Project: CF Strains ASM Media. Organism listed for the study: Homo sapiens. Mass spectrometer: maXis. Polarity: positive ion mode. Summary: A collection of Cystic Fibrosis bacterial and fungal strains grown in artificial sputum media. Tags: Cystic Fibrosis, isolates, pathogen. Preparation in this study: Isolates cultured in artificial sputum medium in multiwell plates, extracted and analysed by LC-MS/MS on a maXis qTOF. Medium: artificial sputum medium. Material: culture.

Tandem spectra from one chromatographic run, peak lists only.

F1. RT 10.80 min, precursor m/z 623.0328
87.045	514
115.088	743
126.889	800
220.170	581
233.197	562
255.231	505
282.278	524
320.096	505
326.239	562
338.333	609
351.334	695
424.402	581
498.981	505
540.002	514
619.366	857
619.581	562
620.371	1000
623.039	981

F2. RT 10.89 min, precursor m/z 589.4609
85.097	82
95.094	117
104.998	89
247.238	77
281.190	123
284.811	91
304.275	95
322.309	82
342.302	112
345.080	133
389.250	91
411.270	81
518.326	96
527.351	98
545.362	82
555.290	105
587.438	147
587.546	1000

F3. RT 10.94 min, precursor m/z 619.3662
109.110	263
162.143	231
203.053	212
262.163	220
264.266	243
305.952	227
313.178	318
314.185	282
395.992	310
416.382	227
448.298	216
457.295	224
477.997	494
540.003	545
553.388	553
610.485	255
616.595	510
619.369	1000

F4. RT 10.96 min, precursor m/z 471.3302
139.026	145
213.105	112
240.163	115
259.793	101
274.161	124
278.875	138
309.138	101
330.179	131
408.771	119
412.376	162
426.326	136
427.270	150
429.305	138
443.123	122
468.543	136
469.309	98
469.378	134
471.329	1000

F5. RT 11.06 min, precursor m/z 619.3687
241.110	202
241.999	202
264.256	188
282.294	185
343.118	240
359.390	199
364.310	195
416.126	188
423.085	240
475.991	289
477.997	272
499.030	195
540.010	223
561.513	226
573.345	185
616.002	206
616.573	219
619.364	1000

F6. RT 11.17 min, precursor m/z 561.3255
249.115	151
275.051	165
279.068	139
281.298	128
282.281	134
299.348	112
310.310	361
310.341	118
327.336	126
365.158	134
463.279	128
515.323	173
558.570	128
559.384	996
559.429	375
559.516	1000
559.592	153
561.327	428

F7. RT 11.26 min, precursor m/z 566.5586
96.083	168
158.098	168
188.912	144
236.242	230
253.292	155
264.268	692
265.272	382
281.290	235
282.280	1000
282.314	246
299.306	262
310.310	853
310.348	147
311.314	155
530.530	201
564.512	163
564.552	160
566.555	203

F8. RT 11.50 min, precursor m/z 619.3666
81.114	252
117.091	217
175.127	224
227.204	197
259.975	224
264.265	374
272.957	217
357.317	224
413.987	201
417.339	205
471.278	217
562.276	248
579.971	248
604.589	205
617.403	201
617.468	205
617.522	193
619.368	1000

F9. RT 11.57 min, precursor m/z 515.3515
83.904	116
132.082	156
167.098	111
184.074	134
192.025	98
231.061	131
256.264	136
260.164	111
277.796	100
283.264	203
308.830	105
336.803	105
457.348	94
469.311	102
471.785	122
513.341	116
513.534	114
515.357	1000

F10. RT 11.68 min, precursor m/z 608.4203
109.103	54
142.943	42
157.082	39
203.138	43
264.272	42
272.984	42
293.161	42
337.855	40
348.983	45
460.415	52
539.367	42
548.947	47
576.364	46
602.246	52
605.216	47
606.376	48
606.434	39
608.419	1000

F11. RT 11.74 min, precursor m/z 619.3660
175.132	131
191.186	98
232.123	168
233.163	100
242.284	102
262.246	104
282.280	109
311.291	98
314.868	102
420.341	102
457.272	122
492.311	102
539.992	190
573.354	98
581.034	125
617.432	159
617.586	104
619.366	1000

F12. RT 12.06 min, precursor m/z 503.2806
96.083	115
140.965	185
169.126	212
300.124	115
301.223	139
336.992	108
365.729	123
375.025	113
411.323	108
438.997	113
454.809	123
457.275	216
458.284	240
469.281	132
501.334	115
501.364	178
501.421	113
503.283	1000

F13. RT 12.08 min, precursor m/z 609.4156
87.045	129
169.051	175
196.063	141
272.051	129
298.298	171
301.299	120
302.830	152
320.245	124
327.234	260
360.702	113
369.208	127
435.277	117
475.576	106
545.365	127
588.385	147
606.388	113
606.433	129
609.413	1000

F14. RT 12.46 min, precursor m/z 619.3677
90.976	115
174.098	112
205.182	148
340.356	160
353.962	155
409.121	145
415.989	150
483.999	148
539.999	171
559.519	120
560.511	109
562.499	112
573.404	137
574.389	183
615.579	130
616.408	150
617.124	193
619.367	1000

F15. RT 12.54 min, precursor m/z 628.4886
223.100	106
239.234	110
242.290	102
283.253	88
308.269	110
325.242	117
528.385	86
558.263	104
558.456	86
560.503	1000
561.505	538
561.645	88
561.952	88
587.007	95
604.898	88
613.617	99
625.392	114
626.541	86

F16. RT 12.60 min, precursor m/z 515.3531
89.009	149
95.086	132
147.101	125
190.873	130
209.122	132
228.227	111
256.265	113
336.814	134
353.229	115
355.182	155
363.798	143
397.178	102
415.813	168
449.210	119
469.290	113
471.321	145
513.467	157
515.356	1000

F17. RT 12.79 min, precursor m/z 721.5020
137.128	92
265.273	100
309.284	98
385.158	86
495.263	160
539.401	87
551.319	273
577.504	129
578.526	94
579.510	90
593.335	86
607.395	287
663.441	308
663.500	89
667.530	92
685.432	1000
719.162	102
721.499	81

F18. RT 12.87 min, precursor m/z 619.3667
164.006	108
182.944	106
202.110	97
203.010	101
203.069	97
282.288	93
331.951	104
351.957	110
381.907	93
440.303	110
477.994	132
497.008	95
547.956	99
551.274	108
552.068	93
615.582	95
616.583	132
619.367	1000

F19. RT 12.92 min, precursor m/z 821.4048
87.043	151
155.154	181
156.134	118
158.095	164
160.075	139
164.112	151
186.121	137
217.156	125
260.947	130
302.204	171
309.186	130
383.160	127
685.429	1000
686.436	491
687.439	278
688.529	120
752.179	146
780.984	153

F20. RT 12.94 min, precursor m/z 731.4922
87.048	77
145.088	49
184.073	187
205.108	49
223.112	49
549.300	50
591.523	79
617.514	91
685.437	103
686.369	49
686.441	830
686.551	96
687.441	1000
687.518	57
688.445	217
689.628	49
727.970	65
728.458	57

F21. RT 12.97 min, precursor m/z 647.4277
136.128	127
169.158	112
243.291	125
247.204	121
253.267	107
264.273	1000
266.283	130
282.279	404
283.280	185
312.331	112
356.056	123
408.912	121
444.216	107
536.058	118
630.839	114
645.497	199
645.542	112
647.432	364

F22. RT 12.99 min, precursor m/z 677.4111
90.985	69
307.107	56
383.138	91
439.202	120
495.265	913
496.269	74
537.425	68
539.407	57
550.680	59
551.327	1000
552.331	239
607.389	983
608.393	420
616.589	57
663.451	527
664.459	177
675.534	75
677.409	263

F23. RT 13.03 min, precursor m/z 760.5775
48.078	58
98.075	73
99.083	68
101.071	355
146.985	68
184.073	1000
185.079	123
229.141	71
331.241	72
338.271	65
365.213	66
377.289	65
537.931	76
552.318	59
661.617	66
694.548	71
697.469	59
760.571	71

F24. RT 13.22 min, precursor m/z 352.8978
85.112	77
86.096	112
124.086	94
125.002	153
147.082	99
148.086	103
161.013	125
184.074	1000
185.077	112
218.848	108
226.952	103
230.139	180
232.129	101
255.139	90
256.258	79
264.271	386
265.276	85
284.150	96
